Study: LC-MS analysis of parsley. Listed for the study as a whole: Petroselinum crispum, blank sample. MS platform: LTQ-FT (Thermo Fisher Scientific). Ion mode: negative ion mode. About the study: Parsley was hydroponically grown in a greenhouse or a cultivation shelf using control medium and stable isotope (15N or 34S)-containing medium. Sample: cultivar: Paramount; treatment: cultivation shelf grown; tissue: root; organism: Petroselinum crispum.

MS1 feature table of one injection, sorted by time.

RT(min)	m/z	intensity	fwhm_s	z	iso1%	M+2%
14.42	403.015	1.6e5	10	1	14	-
14.48	198.988	2.0e5	24	-	-	-
14.48	198.988	1.8e5	26	-	-	-
14.52	398.984	2.5e5	18	1	12	3
14.52	436.940	1.3e5	14	1	15	8
14.52	779.055	1.2e5	14	1	27	5
14.52	569.136	1.1e5	18	1	24	6
14.58	541.104	1.4e6	24	1	17	3
14.81	391.015	3.4e5	22	1	13	3
14.98	533.135	3.3e5	57	1	17	4
14.98	191.019	2.6e5	20	1	7	2
14.98	191.020	2.4e5	37	1	8	3
14.98	383.046	1.6e5	31	1	12	4
14.98	627.985	8.0e4	39	-	-	-
15.11	191.020	2.4e5	19	-	-	-
15.27	421.002	2.0e5	53	1	13	-
15.46	253.093	8.0e4	20	1	9	-
15.74	387.114	1.0e5	102	-	-	-
16.34	475.130	2.7e5	75	1	14	-
17.45	470.151	2.4e5	63	1	15	2
17.45	257.078	9.8e4	20	1	11	1
19.42	387.114	9.8e4	126	1	12	-
20.00	385.135	1.8e5	57	1	13	2
20.11	453.099	2.2e5	6	1	13	-
20.11	498.103	1.9e5	6	1	14	-
20.11	619.172	1.5e5	7	1	20	-
20.11	811.199	1.3e5	6	1	29	-
20.15	191.019	2.1e5	15	1	7	2
20.15	854.128	1.0e5	9	1	25	-
20.15	619.136	8.8e4	9	1	26	-
20.19	191.020	1.9e5	13	1	8	2
20.19	191.020	1.8e5	9	1	9	2
20.19	383.046	1.7e5	11	1	13	1
20.19	511.105	8.8e4	9	1	17	-
20.22	627.985	9.1e4	13	1	65	14
20.71	469.156	1.6e5	18	1	19	-
20.86	385.135	1.8e6	38	-	-	-
20.89	611.145	1.2e5	17	1	19	8
21.12	767.246	4.1e5	12	1	27	7
21.15	723.255	2.2e6	19	1	25	5
21.15	383.119	9.8e5	17	1	10	2
21.15	512.162	2.9e5	14	1	18	3
21.26	336.130	1.6e5	19	1	11	-
21.26	253.093	1.3e5	19	-	-	-
21.26	257.078	9.7e4	19	1	10	-
21.29	468.172	4.1e6	26	1	16	1
21.32	470.152	8.1e4	29	1	19	-
21.44	253.093	1.1e5	17	-	-	-
21.49	539.125	7.6e5	30	1	18	3
21.75	385.135	1.9e6	66	1	10	1
21.75	339.129	3.3e5	64	1	12	2
22.67	457.156	1.8e5	42	1	15	1
23.67	415.145	3.3e5	14	1	11	2
23.70	487.167	1.7e5	12	1	16	1
24.64	479.091	4.0e5	19	-	-	-
24.67	536.112	2.6e5	23	1	17	8
24.67	477.125	1.5e5	23	1	18	2
24.81	817.261	2.6e5	17	1	34	9
24.87	339.129	2.1e6	14	1	10	1
24.87	468.172	1.1e5	20	1	21	-
24.90	385.135	1.0e7	14	1	11	1
24.90	725.271	4.9e5	12	1	30	7
24.90	455.140	4.0e5	14	1	17	2
24.90	402.125	1.8e5	18	1	17	-
24.90	375.106	1.3e5	18	1	13	33
24.90	1077.410	8.3e4	11	2	88	-
24.93	732.177	7.4e4	14	1	34	-
25.05	635.240	7.7e4	15	1	28	6
25.18	737.271	1.2e5	21	1	29	7
25.34	397.135	5.6e5	28	1	12	2
25.91	479.091	4.1e5	11	1	13	7
25.98	385.135	2.2e5	15	1	14	2
25.98	339.130	8.4e4	15	1	12	-
26.12	536.112	3.8e5	12	1	15	7
26.21	397.135	6.7e5	14	1	12	1
26.21	795.277	7.8e4	10	1	31	9
26.27	477.125	2.9e5	10	1	15	2
27.21	455.140	1.7e5	22	1	16	2
27.52	469.119	6.3e5	21	1	15	2
27.55	425.130	9.5e4	21	1	17	2
27.64	823.271	1.9e5	16	1	31	8
27.72	399.150	2.2e6	16	1	11	1
27.72	353.145	4.0e5	16	1	12	-
27.72	471.172	2.0e5	18	-	-	-
27.78	647.240	3.4e5	13	1	22	5
27.78	809.293	1.2e5	11	1	34	9
27.81	455.140	1.1e5	13	1	15	3
28.01	423.060	1.9e5	18	1	15	4
28.09	353.145	6.9e5	14	1	12	2
28.09	471.172	2.9e5	14	1	18	2
28.09	416.141	2.0e5	16	1	13	2
28.11	399.150	3.9e6	13	1	11	1
28.11	823.272	2.2e5	9	1	34	8
28.11	389.122	7.9e4	16	1	14	31
28.14	469.120	3.1e5	13	1	16	2
28.31	347.098	1.4e5	14	1	11	2
28.50	479.141	1.3e5	22	1	16	-
28.55	677.251	7.7e4	12	1	22	-
28.59	727.229	2.9e5	17	1	27	5
28.59	614.293	2.1e5	12	1	26	4
28.59	249.098	1.5e5	10	1	9	-
28.67	587.182	2.7e6	15	1	23	4
28.67	293.088	1.8e5	17	-	-	-
28.79	423.060	1.1e5	12	1	13	-
29.07	587.182	2.1e6	12	1	23	4
29.07	293.088	1.5e5	15	-	-	-
29.12	727.229	4.3e5	12	1	26	5
29.12	479.141	1.4e5	12	1	18	-
29.12	249.098	1.3e5	15	-	-	-
29.16	647.240	1.9e5	12	1	24	5
29.16	399.151	7.8e4	17	1	16	-
29.28	513.182	1.0e5	17	1	20	3
29.62	513.182	1.0e5	11	-	-	-
29.73	477.124	3.4e5	17	1	17	2
29.73	431.119	2.2e5	17	1	16	1
29.77	650.229	1.8e5	17	1	23	5
29.91	437.214	1.4e5	13	1	18	2
30.10	477.124	4.0e5	13	1	16	2
30.10	431.119	2.7e5	15	1	15	2
30.35	475.145	1.6e5	13	1	18	2
30.60	659.182	1.8e5	12	1	28	5
30.60	741.245	1.2e5	12	1	31	7
30.70	475.145	1.1e5	14	1	22	3
30.91	411.150	6.5e5	16	1	14	-
30.91	823.308	7.4e4	10	1	34	8
30.94	329.088	1.9e5	14	1	14	2
30.94	741.245	1.6e5	12	1	29	7
30.97	375.093	3.6e5	16	1	12	1
30.97	659.182	2.2e5	10	1	26	5
31.04	473.187	9.9e4	15	1	20	2
31.19	483.135	1.6e5	13	1	15	3
31.23	533.151	1.1e5	13	1	19	2
31.27	461.130	9.2e4	16	-	-	-
31.62	563.125	2.3e5	14	1	21	4
31.85	445.135	1.0e5	14	-	-	-
31.97	563.125	1.2e5	12	1	21	-
32.01	393.176	8.4e4	24	1	17	2
32.29	501.125	1.1e5	14	1	21	2
32.40	423.150	2.2e5	32	1	15	2
33.04	467.050	1.0e5	18	1	16	5
33.19	507.135	2.6e5	15	1	17	2
33.19	461.130	1.2e5	13	1	17	2
33.29	477.161	1.4e5	15	1	19	2
33.29	431.156	1.2e5	15	1	18	3
33.33	591.193	1.6e5	24	1	24	-
33.79	414.104	9.1e5	16	1	13	1
34.00	611.162	8.0e4	27	1	29	-
34.03	519.135	3.0e5	12	1	18	3
34.03	965.277	9.1e4	18	1	42	-
34.05	443.192	8.7e4	16	1	19	-
34.11	860.247	1.4e5	26	1	35	12
34.17	445.135	1.7e6	30	1	16	1
34.17	891.276	3.7e5	12	1	38	12
34.17	965.314	1.1e5	12	1	43	12
34.23	813.303	1.3e5	21	1	29	10
34.31	413.166	2.9e5	16	1	14	2
34.38	565.177	6.6e5	15	1	21	2
34.44	727.208	1.1e5	20	1	32	8
34.55	663.213	6.1e5	23	1	26	5
34.55	299.077	2.0e5	9	-	-	-
34.73	299.077	2.7e5	16	1	12	-
34.79	727.208	1.4e5	20	-	-	-
34.85	417.103	7.8e5	12	1	14	1
34.88	299.077	2.9e5	10	-	-	-
34.88	323.135	7.9e4	20	1	13	2
34.88	623.219	7.7e4	16	1	29	5
34.91	599.161	2.3e5	27	1	25	4
35.22	665.229	2.3e6	20	1	26	4
35.52	293.124	9.5e4	18	1	10	-
35.55	379.161	9.1e4	16	1	18	-
35.55	673.292	7.4e4	12	1	26	8
35.58	425.166	4.6e5	16	1	14	2
35.61	663.213	5.9e5	20	1	24	-
35.61	461.166	8.7e4	22	1	18	4
35.93	515.234	1.0e5	15	1	18	2
36.02	483.208	4.4e5	34	1	18	2
36.08	457.135	4.9e5	26	1	19	1
36.17	325.093	2.2e5	26	1	14	2
36.17	371.098	1.9e5	26	1	17	2
36.17	651.192	1.8e5	15	1	29	6
36.17	677.193	8.4e4	24	1	31	7
36.20	609.146	1.5e5	17	1	30	5
36.30	749.214	1.3e5	21	1	30	8
36.33	663.214	1.4e5	18	1	27	7
36.51	497.187	8.1e4	17	1	17	-
36.58	583.203	1.0e5	15	1	26	4
36.66	685.161	1.7e5	17	1	27	6
36.66	639.156	7.9e4	17	1	29	4
36.82	751.229	3.8e5	20	1	29	6
36.91	593.150	9.5e5	16	1	24	4
37.03	507.208	3.2e5	44	1	21	2
37.21	519.172	1.6e5	21	1	20	3
37.29	447.150	1.6e6	15	1	16	1
37.29	401.145	4.0e5	15	1	15	2
37.29	749.214	2.2e5	20	1	37	6
37.29	763.248	2.0e5	13	1	31	8
37.43	517.156	3.2e5	23	1	18	3
37.63	361.096	1.9e5	16	1	14	4
37.63	509.224	1.2e5	22	1	23	2
37.66	459.151	2.2e5	19	1	16	2
37.69	559.167	7.7e4	23	1	23	3
37.72	583.202	1.5e6	16	1	25	3
37.72	515.141	1.5e5	25	1	22	3
37.74	695.146	9.1e4	18	1	32	9
37.81	771.198	2.9e5	14	1	32	7
37.85	741.245	5.2e5	15	1	27	6
37.92	799.230	8.2e4	24	1	33	10
37.99	547.167	2.3e5	20	1	22	3
38.17	725.157	1.3e5	19	1	30	7
38.17	421.136	1.1e5	15	1	16	-
38.17	511.240	8.5e4	13	1	23	-
38.27	503.177	4.0e5	17	1	20	2
38.27	551.177	3.2e5	43	1	24	3
38.56	501.161	2.2e5	19	1	22	2
38.59	611.161	8.0e4	23	1	27	5
38.62	377.182	1.5e5	15	1	15	-
38.68	431.192	1.4e5	15	1	20	1
38.71	371.098	8.9e4	23	1	15	-
38.92	531.135	3.7e5	25	1	21	-
38.92	507.208	2.3e5	21	1	21	-
38.99	695.146	1.9e5	15	1	27	6
39.03	509.224	7.4e4	15	1	20	-
39.45	695.218	2.1e6	22	1	30	5
39.59	781.241	1.2e5	17	1	33	8
39.62	509.224	2.2e5	22	1	20	3
39.65	569.209	1.3e5	26	1	21	5
39.68	503.177	1.3e5	22	1	20	-
39.70	565.177	3.6e5	13	1	19	3
39.70	635.166	8.0e4	20	1	23	-
39.73	553.192	4.3e6	19	1	25	3
39.73	519.172	4.5e5	15	1	19	2
39.76	581.151	5.0e5	17	1	26	4
39.76	627.156	4.7e5	17	1	24	5
39.76	1061.390	8.4e4	12	1	63	20
39.79	895.289	1.3e5	18	1	46	13
39.79	397.187	8.3e4	17	1	19	-
39.84	573.219	9.3e4	16	1	23	6
40.05	549.182	3.7e5	15	1	24	9
40.08	781.239	5.6e5	17	1	32	7
40.08	501.209	1.6e5	17	1	18	2
40.08	543.136	1.3e5	22	-	-	-
40.08	573.183	1.0e5	21	1	28	4
40.15	521.166	4.3e5	17	1	23	2
40.22	589.177	1.3e5	23	1	25	-
40.22	361.150	8.1e4	15	1	17	-
40.29	709.198	1.4e5	17	1	31	7
40.29	583.130	7.9e4	30	1	25	4
40.47	559.167	7.4e4	19	1	25	-
40.54	811.193	2.2e5	15	1	36	8
40.58	587.162	1.6e5	19	1	25	-
40.65	637.177	8.6e4	25	1	30	7
40.69	267.087	1.1e5	17	1	14	-
40.72	411.093	8.1e4	25	1	18	-
40.76	629.172	2.0e5	17	1	27	5
40.76	851.262	7.9e4	15	1	40	13
40.79	583.167	1.7e5	17	1	27	3
40.79	613.214	8.3e4	17	1	29	5
40.83	461.166	1.0e5	15	1	15	2
40.97	509.224	1.3e5	15	1	21	-
41.08	439.182	8.3e4	16	1	21	-
41.20	579.192	3.2e6	15	1	23	3
41.20	371.135	1.8e5	13	1	15	-
41.20	533.188	1.4e5	13	1	20	-
41.20	1067.385	1.1e5	12	1	52	16
41.24	905.292	8.6e5	14	1	38	11
41.27	371.098	8.5e5	21	1	13	1
41.30	743.204	2.3e5	15	1	32	7
41.33	895.324	8.6e4	12	1	49	14
41.37	523.219	1.2e5	14	1	24	-
41.37	653.172	8.6e4	12	1	27	-
41.40	569.224	2.7e5	14	1	22	3
41.40	511.240	1.5e5	17	1	20	3
41.40	861.267	7.6e4	14	1	41	-
41.46	507.208	3.1e5	14	1	22	3
41.46	633.167	2.6e5	21	1	22	5
41.49	509.224	9.8e4	21	-	-	-
41.53	535.167	3.8e5	16	1	20	2
41.53	489.161	3.0e5	16	1	20	2
41.53	771.235	1.5e5	16	1	34	8
41.59	525.161	2.4e5	16	1	23	3
41.59	281.067	1.1e5	25	1	13	-
41.66	493.193	1.5e5	13	1	20	-
41.72	523.203	1.6e5	13	1	21	3
41.72	469.135	1.3e5	15	1	23	-
41.78	505.193	8.2e4	15	1	21	-
41.87	781.219	4.7e5	20	1	33	7
41.87	325.093	1.4e5	20	1	13	-
41.90	419.192	1.7e5	18	1	19	-
41.90	743.277	8.5e4	17	1	36	9
41.90	835.361	7.4e4	15	1	42	11
41.93	597.182	4.8e5	13	1	24	3
41.93	417.177	1.3e5	18	1	19	-
41.93	589.177	7.4e4	18	1	29	-
42.03	581.187	2.1e5	17	1	24	4
42.03	531.172	1.5e5	15	1	24	3
42.03	567.135	1.2e5	17	1	26	5
42.03	521.130	8.9e4	17	1	25	-
42.06	471.151	9.6e4	19	1	22	-
42.19	607.130	4.8e5	14	1	25	5
42.36	553.193	1.1e5	16	1	24	4
42.42	539.140	5.0e5	18	1	22	2
42.45	511.239	6.9e5	16	1	20	2
42.45	493.135	2.2e5	18	1	19	-
42.45	465.234	9.0e4	16	1	20	-
42.55	729.224	2.3e5	14	1	30	7
42.58	507.208	2.5e5	38	1	19	2
42.58	543.172	1.1e5	15	1	27	3
42.65	725.193	2.5e5	13	1	31	6
42.65	771.199	1.1e5	19	1	37	8
42.71	385.114	1.3e5	21	1	17	-
42.77	587.198	1.8e5	15	1	26	3
42.80	387.093	1.1e5	17	1	18	-
42.83	589.177	3.5e5	17	1	22	-
42.86	1109.375	9.9e4	12	1	53	19
42.86	907.290	8.1e4	13	1	50	12
42.93	648.230	1.1e5	18	1	35	-
42.93	582.183	1.1e5	18	1	26	5
42.93	625.308	7.5e4	12	1	23	-
42.96	565.192	7.5e6	18	1	28	4
42.96	1085.390	9.7e5	14	1	58	20
43.00	1139.384	9.1e5	12	1	56	20
43.03	619.188	2.9e6	16	1	26	4
43.03	1239.387	2.1e5	12	1	54	23
43.03	575.198	1.1e5	16	1	29	7
43.03	413.146	7.5e4	16	1	25	-
43.13	803.241	9.7e4	17	1	38	9
43.16	421.081	7.8e4	23	1	17	-
43.20	639.157	8.9e4	13	1	29	5
43.43	741.188	3.5e5	14	1	32	6
43.43	695.183	9.8e4	14	1	34	7
43.51	619.187	3.5e6	16	1	24	-
43.51	1239.387	3.8e5	12	1	58	22
43.51	621.203	1.7e5	19	1	24	5
43.55	687.229	1.4e5	16	1	28	-
43.55	575.199	1.3e5	16	1	27	5
43.59	895.261	8.3e5	11	1	34	9
43.59	877.277	4.2e5	16	1	40	12
43.67	1107.348	1.9e5	11	1	53	17
43.67	581.188	9.4e4	17	1	24	7
43.70	811.257	1.2e5	14	1	43	12
43.70	535.182	9.8e4	17	1	24	-
43.73	683.209	1.2e5	12	1	32	7
43.77	739.293	3.0e5	13	1	32	8
43.77	509.224	2.6e5	14	1	19	-
43.83	275.067	1.2e6	11	-	-	-
43.86	669.203	3.3e5	13	1	30	6
43.86	945.278	2.5e5	13	1	43	15
43.86	579.172	1.6e5	16	1	25	3
43.89	809.241	2.1e5	16	1	44	8
43.89	203.083	9.2e4	29	1	13	-
43.92	551.141	2.3e6	21	1	24	3
43.92	275.067	1.3e6	13	1	0	1
44.11	567.135	6.0e5	21	1	20	3
44.23	675.177	1.8e5	17	1	27	7
44.51	595.297	7.5e4	12	1	26	-
44.58	451.124	3.9e5	16	1	17	2
44.58	497.130	1.6e5	16	1	22	-
44.61	629.172	1.4e5	16	1	22	5
44.71	607.167	2.4e5	16	1	25	5
44.75	541.156	8.9e4	16	1	27	5
44.81	561.183	1.4e5	13	1	23	3
44.87	693.130	2.3e5	15	1	28	7
44.87	433.172	1.7e5	16	1	19	-
44.87	387.166	1.1e5	16	1	19	-
44.87	863.320	1.1e5	13	1	37	9
44.87	409.117	1.1e5	16	1	18	3
44.93	843.257	8.1e4	12	1	41	9
44.97	1137.355	2.3e5	12	1	48	15
45.02	617.173	1.3e5	19	1	27	-
45.02	411.093	1.2e5	23	1	20	-
45.04	705.187	8.8e6	19	1	30	6
45.07	1411.390	3.3e5	12	1	64	27
45.07	413.145	2.5e5	17	1	16	-
45.07	1117.292	2.0e5	17	1	51	19
45.07	617.209	9.3e4	19	1	30	7
45.07	659.184	8.3e4	16	1	24	-
45.10	1175.334	2.7e5	14	1	58	20
45.13	469.135	4.2e5	17	1	18	-
45.19	811.194	2.6e5	13	1	37	9
45.19	575.141	7.9e4	47	1	33	-
45.22	509.224	2.1e5	11	1	19	-
45.32	579.208	5.1e5	12	1	26	4
45.35	1143.359	9.5e4	8	1	54	15
45.39	611.152	2.3e5	40	-	-	-
45.39	1135.322	7.6e4	9	2	77	-
45.42	846.219	7.6e5	28	1	10	-
45.42	1128.795	4.0e5	30	2	118	-
45.42	869.220	1.1e5	28	2	61	-
45.46	697.162	1.7e5	28	1	36	11
45.46	1169.333	1.3e5	17	1	57	16
45.46	517.721	7.7e4	32	-	-	-
45.49	1173.290	1.6e6	22	1	56	20
45.49	626.135	8.9e5	17	1	26	5
45.49	692.183	2.2e5	26	1	37	-
45.53	599.117	2.0e5	17	1	28	33
45.53	1163.262	1.4e5	17	1	54	40
45.53	609.129	1.0e5	28	-	-	-
45.53	519.215	7.5e4	32	1	25	-
45.57	1127.287	2.8e6	28	1	61	-
45.57	1130.298	1.2e5	28	-	-	-
